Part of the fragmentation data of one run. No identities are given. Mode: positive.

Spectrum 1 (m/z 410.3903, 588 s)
very strong (above 60% of base peak): 407.3199,383.2007,371.1621,352.2807,333.2829,293.2320,274.2253,270.3178
strong (25-60%): 408.4211,408.3125,407.2299,394.4072,393.3132,351.1021,327.2686,307.2374,298.2593,285.2517,273.2705,232.9823,225.1636,214.2506,183.0625,175.1505,175.0688,163.1078,145.1015,144.1036

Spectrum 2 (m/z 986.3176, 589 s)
very strong (above 60% of base peak): 651.2622
strong (25-60%): 983.5634,968.4951,965.5154,951.5301,950.5386,858.4091,791.0776,783.4225,766.8182,722.3790,719.2139,697.3311,653.2634,653.0684,652.2693,545.3140,538.3195,514.1130,339.1503,327.1246,314.9910,275.1257,247.1247,242.9277,178.0860,105.0730,91.0035

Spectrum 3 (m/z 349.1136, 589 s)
very strong (above 60% of base peak): 347.2571,347.1274,291.2249,269.2261,230.1207,218.1716,209.1546,197.1523,165.1678,160.1301,142.1276

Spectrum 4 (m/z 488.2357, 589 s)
very strong (above 60% of base peak): 486.2993,485.8569,481.3044,477.3416,468.2530,414.2761,226.9489
strong (25-60%): 486.1846,485.7994,485.3792,485.2905,482.7331,478.2663,477.7529,452.3794,428.2704,424.8181,423.2609,415.1934,389.3372,386.3000,330.2020,287.1572,181.0246,177.1101,153.1641,136.1074,107.0898

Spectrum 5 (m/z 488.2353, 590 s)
very strong (above 60% of base peak): 486.3495,485.7797,485.4348,485.3577,485.2885,420.8735,413.2535,400.8636,353.0215,336.8127,276.1534,226.9500,150.1255,136.9097
strong (25-60%): 486.5100,486.0620,422.1605,414.3181,389.3217,385.7802,297.3151,266.0651,227.2048,162.1232

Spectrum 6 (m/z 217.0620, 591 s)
very strong (above 60% of base peak): 215.1237

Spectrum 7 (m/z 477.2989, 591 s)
very strong (above 60% of base peak): 475.3460,474.1118,446.3616,311.3145
strong (25-60%): 475.1085,474.8082,474.7215,445.3706,442.2195,437.3243,434.9845,433.3549,432.3819,412.3677,409.3304,397.3013,386.9377,382.8034,367.3610,256.9580,245.2189,211.0873,197.0880,168.0678,155.0986,136.0053,134.9976,89.1150

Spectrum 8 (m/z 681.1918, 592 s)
very strong (above 60% of base peak): 418.1989
strong (25-60%): 420.1973,130.0863
medium (5-25%): 679.4641,672.2988,613.3380,543.7767,527.2327,526.2242,492.1748,476.1784,429.2015,421.1949,419.2034,406.9705,394.1089,377.1662,359.1606,356.1604,329.7464,287.2448,269.1249,242.9214,227.1177,226.9514,186.1149,142.0917,141.1116

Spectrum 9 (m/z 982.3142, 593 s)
very strong (above 60% of base peak): 964.4946,932.4621
strong (25-60%): 966.5050,965.5627,965.4958,950.5009,936.5060,933.4720,918.4999,840.3644,808.3400,771.2939,770.2911,749.3752,731.3759,660.3925,607.2428,595.2811,577.2624,550.2534,545.2347,537.1604,481.1418,479.4061,452.2402,451.2403,371.1398,299.1404

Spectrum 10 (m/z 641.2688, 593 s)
very strong (above 60% of base peak): 639.3992
medium (5-25%): 638.4283,619.4879,610.8553,606.3583,573.3418,560.4731,559.4644,514.1299,504.9259,471.1133,469.2903,461.4344,455.1252,448.3284,439.8615,439.1356,437.4057,436.9240,434.9089,376.1852,368.1387,346.2187,332.2548,321.3155,283.2696,234.1344,202.9867

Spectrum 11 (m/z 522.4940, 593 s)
very strong (above 60% of base peak): 520.3015,518.8469,466.8234,441.3862,352.1312,270.3139,184.8948,181.0295
strong (25-60%): 520.5751,520.4583,519.3321,519.2368,519.2006,496.3192,488.3448,481.3645,461.4600,443.3324,388.8529,373.3690,371.2840,324.2078,320.8664,253.8915,200.9590,178.0962,147.1169

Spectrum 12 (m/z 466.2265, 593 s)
very strong (above 60% of base peak): 464.3559,464.2802,463.7799,463.2993,429.6914,276.1493,232.1219,227.9517,221.1825,158.0915,157.1072
strong (25-60%): 464.5173,463.4200,463.3639,455.3321,438.2936,431.2645,427.2775,411.2483,408.3116,401.9270,395.8817,383.3206,336.7570,321.1372,220.1478,186.1525,173.1123

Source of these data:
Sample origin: Cyanobacteria
Acquired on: maXis
Preparation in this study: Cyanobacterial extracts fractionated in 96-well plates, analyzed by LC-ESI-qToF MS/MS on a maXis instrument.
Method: LC-ESI-qToF MS/MS, maXis
Project: Cyanobacteria
